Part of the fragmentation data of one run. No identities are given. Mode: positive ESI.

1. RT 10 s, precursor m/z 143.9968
strong (>30%): 122.019 120.024 84.960
medium (5-30%): 121.966 102.970 97.008
weak (<5%): 143.998 135.165 120.981 102.948 102.013 92.033 84.937 78.997 71.952 60.987 56.965

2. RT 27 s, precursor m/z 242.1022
strong (>30%): 242.100 224.090 124.039 101.060
medium (5-30%): 196.109 196.095 195.113 166.050 142.050 141.066 126.055 111.044 86.097 84.081 83.049 82.065 70.065 55.055

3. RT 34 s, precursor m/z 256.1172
strong (>30%): 256.115
medium (5-30%): 210.112 156.065 126.055
weak (<5%): 238.106 237.122 209.129 140.070 138.055 130.086 115.051 110.060 101.060 86.096 85.065 84.081 70.065 55.055

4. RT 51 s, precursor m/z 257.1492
strong (>30%): 257.150 140.068
medium (5-30%): 223.110 174.966 112.857 88.047
weak (<5%): 50.041

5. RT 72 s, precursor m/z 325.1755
strong (>30%): 325.175 225.123 125.071
medium (5-30%): 101.060 70.065

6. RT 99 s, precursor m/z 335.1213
strong (>30%): 335.122
medium (5-30%): 275.098 207.174 95.019 75.088 70.085 66.040

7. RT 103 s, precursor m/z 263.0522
strong (>30%): 263.052
medium (5-30%): 238.038 231.772 196.990
weak (<5%): 166.980 65.899

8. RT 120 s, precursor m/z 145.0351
strong (>30%): 122.019
medium (5-30%): 121.966 97.007 84.960
weak (<5%): 145.035 117.070 104.008 78.997 62.929

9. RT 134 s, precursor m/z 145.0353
strong (>30%): 122.019
medium (5-30%): 121.966 97.008 84.960
weak (<5%): 145.036 123.022 120.071 117.070 104.009 102.970 78.997 62.929

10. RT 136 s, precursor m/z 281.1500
strong (>30%): 281.148
medium (5-30%): 249.038 194.117 147.091 84.081

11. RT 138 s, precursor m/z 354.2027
strong (>30%): 354.202 308.196
medium (5-30%): 192.883 84.081
weak (<5%): 77.911

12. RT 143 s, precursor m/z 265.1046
strong (>30%): 265.104
medium (5-30%): 247.129
weak (<5%): 173.029 70.065 53.978

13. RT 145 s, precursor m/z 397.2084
strong (>30%): 397.209 283.164
medium (5-30%): 285.105 266.139 168.102 166.086 137.140 127.952 92.100 84.081
weak (<5%): 63.894

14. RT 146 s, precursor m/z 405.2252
strong (>30%): 405.225
medium (5-30%): 345.941 186.081 166.123 86.097 84.081 70.065

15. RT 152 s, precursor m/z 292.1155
strong (>30%): 292.113
medium (5-30%): 247.898 239.197 185.171 165.812 164.072 131.946 107.933 84.080 79.879

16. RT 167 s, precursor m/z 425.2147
strong (>30%): 425.215
medium (5-30%): 406.292 399.210 297.124 168.065 119.906 86.097 70.065
weak (<5%): 56.023

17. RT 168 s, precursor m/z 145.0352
strong (>30%): 122.019
medium (5-30%): 121.966 117.070 97.007 84.960
weak (<5%): 130.077 105.070 104.009 103.955 103.054 102.970 91.054 78.997 62.929 60.987

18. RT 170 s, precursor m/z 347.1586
strong (>30%): 347.157 204.063
medium (5-30%): 311.090 247.144 163.017 87.114 70.065 66.090

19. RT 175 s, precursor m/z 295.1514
strong (>30%): 295.150
medium (5-30%): 195.121 194.887 121.065 72.081

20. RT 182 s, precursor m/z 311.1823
strong (>30%): 311.180
medium (5-30%): 293.172
weak (<5%): 294.118 163.917

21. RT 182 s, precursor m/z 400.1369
strong (>30%): 400.137
medium (5-30%): 145.101 139.835 88.916 86.097 84.081 70.065

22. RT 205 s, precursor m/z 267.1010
strong (>30%): 267.099 249.091 225.091 221.096 107.049
medium (5-30%): 245.046 207.081 197.096 173.060 145.065
weak (<5%): 239.108 222.099 222.019 131.892 86.989

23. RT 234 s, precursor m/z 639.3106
strong (>30%): 514.227 389.143 345.154 224.066 212.066
medium (5-30%): 515.231 470.241 367.990 315.078
weak (<5%): 527.473 479.224 346.155 125.119

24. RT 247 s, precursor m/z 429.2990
strong (>30%): 429.305 411.289
medium (5-30%): 412.292 365.284 253.195 211.148 199.148 183.117 171.116 159.116 157.101 147.116 145.101 133.101 131.086 107.085 95.085 81.070

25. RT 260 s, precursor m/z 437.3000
strong (>30%): 437.304 391.298 183.117 159.116 107.085 95.086
medium (5-30%): 419.294 197.132 187.147 173.133 171.116 163.148 161.132 147.117 145.101 144.044 121.101 109.101

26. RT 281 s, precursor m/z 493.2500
strong (>30%): 465.251 447.239
medium (5-30%): 493.249 472.237 466.253 453.257 429.230 226.890 200.252 160.805 95.002 88.997

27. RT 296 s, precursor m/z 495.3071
strong (>30%): 495.309 120.966
medium (5-30%): 283.773
weak (<5%): 110.052

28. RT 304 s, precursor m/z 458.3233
strong (>30%): 458.324
weak (<5%): 216.247 189.164 189.128 187.147 173.133 161.133 147.116 133.100 121.101 109.101 107.086 98.135 93.070

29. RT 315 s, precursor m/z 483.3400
strong (>30%): 483.345
medium (5-30%): 413.305
weak (<5%): 431.313 371.037 366.372 359.026 305.736 147.117 113.920 73.012 66.056

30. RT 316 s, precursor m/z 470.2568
strong (>30%): 447.241 429.229
medium (5-30%): 448.245
weak (<5%): 430.235 329.654 216.006 129.963 86.097 55.914 52.904

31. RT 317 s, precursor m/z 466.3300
strong (>30%): 75.026
medium (5-30%): 430.313 161.133 92.053
weak (<5%): 448.322 418.331 413.308 409.096 395.295 339.269 278.324 253.195 215.180 159.117 145.100 135.117 107.086 95.085

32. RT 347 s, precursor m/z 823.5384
strong (>30%): 449.256 431.246 413.237
medium (5-30%): 450.261 447.239 386.770 210.054 98.069 96.026 93.915 58.000

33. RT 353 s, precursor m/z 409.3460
strong (>30%): 409.351 201.163 189.164 187.148 175.148 161.132 159.117 149.132 147.117 145.101 135.117 133.101 121.101 119.085 109.101 107.085 95.085 81.070

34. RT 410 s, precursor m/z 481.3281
strong (>30%): 481.329
medium (5-30%): 345.238 284.189
weak (<5%): 109.139

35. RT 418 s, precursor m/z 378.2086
strong (>30%): 355.192 337.181 335.166
medium (5-30%): 353.174 338.185 336.171
weak (<5%): 304.855 213.165 135.086 107.028 75.013 72.937

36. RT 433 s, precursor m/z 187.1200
strong (>30%): 187.123
medium (5-30%): 150.071 122.965 88.021 83.086
weak (<5%): 148.142 141.959 79.082

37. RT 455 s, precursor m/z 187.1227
strong (>30%): 187.123
medium (5-30%): 122.964 88.022
weak (<5%): 83.086

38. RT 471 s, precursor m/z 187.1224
strong (>30%): 187.123
medium (5-30%): 122.964 88.022
weak (<5%): 178.198 86.917 58.949

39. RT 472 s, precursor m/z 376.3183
strong (>30%): 335.166
medium (5-30%): 376.320 336.171 333.150 331.136
weak (<5%): 357.734 300.294 283.114 220.812 188.100 90.947

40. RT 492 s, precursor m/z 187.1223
strong (>30%): 187.123
medium (5-30%): 122.964 88.021
weak (<5%): 177.972 165.019 163.104 157.921 145.981 83.085 64.992 62.058

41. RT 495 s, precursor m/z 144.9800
strong (>30%): 121.966
medium (5-30%): 103.955 62.929
weak (<5%): 144.982

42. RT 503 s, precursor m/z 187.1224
strong (>30%): 187.122
medium (5-30%): 122.964 88.021
weak (<5%): 84.959 83.085

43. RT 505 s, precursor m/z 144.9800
strong (>30%): 121.966
medium (5-30%): 103.955 62.929
weak (<5%): 144.982 120.965

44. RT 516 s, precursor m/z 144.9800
strong (>30%): 121.966
medium (5-30%): 103.955 62.929
weak (<5%): 144.982 120.965

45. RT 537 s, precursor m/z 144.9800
strong (>30%): 121.966
medium (5-30%): 103.955 62.929
weak (<5%): 144.982 120.965

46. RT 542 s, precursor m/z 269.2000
strong (>30%): 269.202
medium (5-30%): 259.241 184.888 119.910 84.873

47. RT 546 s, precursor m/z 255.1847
strong (>30%): 255.185
medium (5-30%): 173.866 160.206

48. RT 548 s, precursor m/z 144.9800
strong (>30%): 121.966
medium (5-30%): 103.955 62.929
weak (<5%): 144.982 120.965

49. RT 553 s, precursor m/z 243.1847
strong (>30%): 243.185
medium (5-30%): 184.889
weak (<5%): 53.060

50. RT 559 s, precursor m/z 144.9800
strong (>30%): 121.966
medium (5-30%): 103.955 62.929
weak (<5%): 144.982 120.965

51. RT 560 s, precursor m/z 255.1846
strong (>30%): 255.186
medium (5-30%): 210.008
weak (<5%): 130.872

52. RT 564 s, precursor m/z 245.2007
strong (>30%): 245.201
medium (5-30%): 245.175 245.167 244.206

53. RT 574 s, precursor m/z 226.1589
strong (>30%): 226.159
medium (5-30%): 91.054

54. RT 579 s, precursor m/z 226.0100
strong (>30%): 91.054 87.902 69.070 55.055

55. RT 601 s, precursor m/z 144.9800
strong (>30%): 121.966
medium (5-30%): 103.955 62.929
weak (<5%): 144.982 120.965

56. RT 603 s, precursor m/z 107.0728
strong (>30%): 107.073
medium (5-30%): 87.032 79.054 53.063

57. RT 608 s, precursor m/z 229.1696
strong (>30%): 229.169
weak (<5%): 53.253 52.880

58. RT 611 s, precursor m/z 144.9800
strong (>30%): 121.966
medium (5-30%): 103.955 62.929
weak (<5%): 144.982 120.964

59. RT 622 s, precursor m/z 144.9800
strong (>30%): 121.966
medium (5-30%): 103.955 62.929
weak (<5%): 144.982 122.970 120.965

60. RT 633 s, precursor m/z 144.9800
strong (>30%): 121.966
medium (5-30%): 103.955 62.929
weak (<5%): 144.982 122.964 102.879

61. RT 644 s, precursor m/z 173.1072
strong (>30%): 173.107
weak (<5%): 78.008

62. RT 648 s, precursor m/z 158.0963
strong (>30%): 158.096
medium (5-30%): 90.977
weak (<5%): 102.092 76.933

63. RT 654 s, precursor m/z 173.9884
strong (>30%): 132.081 73.087

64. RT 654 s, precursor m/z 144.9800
strong (>30%): 121.966
medium (5-30%): 103.955 62.929
weak (<5%): 144.982 120.965

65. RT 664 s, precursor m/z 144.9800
strong (>30%): 121.966
medium (5-30%): 103.955 62.929
weak (<5%): 144.982

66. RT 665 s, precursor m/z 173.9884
strong (>30%): 87.978 56.991

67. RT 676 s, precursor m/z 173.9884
strong (>30%): 132.081

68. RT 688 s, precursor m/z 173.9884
strong (>30%): 132.081 129.051 52.054

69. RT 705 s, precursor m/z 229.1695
strong (>30%): 229.170
medium (5-30%): 211.126 148.087
weak (<5%): 125.081

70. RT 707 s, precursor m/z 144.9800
strong (>30%): 121.966
medium (5-30%): 103.955 62.929
weak (<5%): 144.982 122.970 80.939

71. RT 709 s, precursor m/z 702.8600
strong (>30%): 226.951 158.964 90.977
medium (5-30%): 362.925 294.939
weak (<5%): 531.937 209.777 132.951

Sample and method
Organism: Rattus
Acquired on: Q Exactive
Preparation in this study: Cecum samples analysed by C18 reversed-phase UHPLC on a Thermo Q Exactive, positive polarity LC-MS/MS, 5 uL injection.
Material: cecum
Method: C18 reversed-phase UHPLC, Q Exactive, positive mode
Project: SEED - Rat Cecum
Accession: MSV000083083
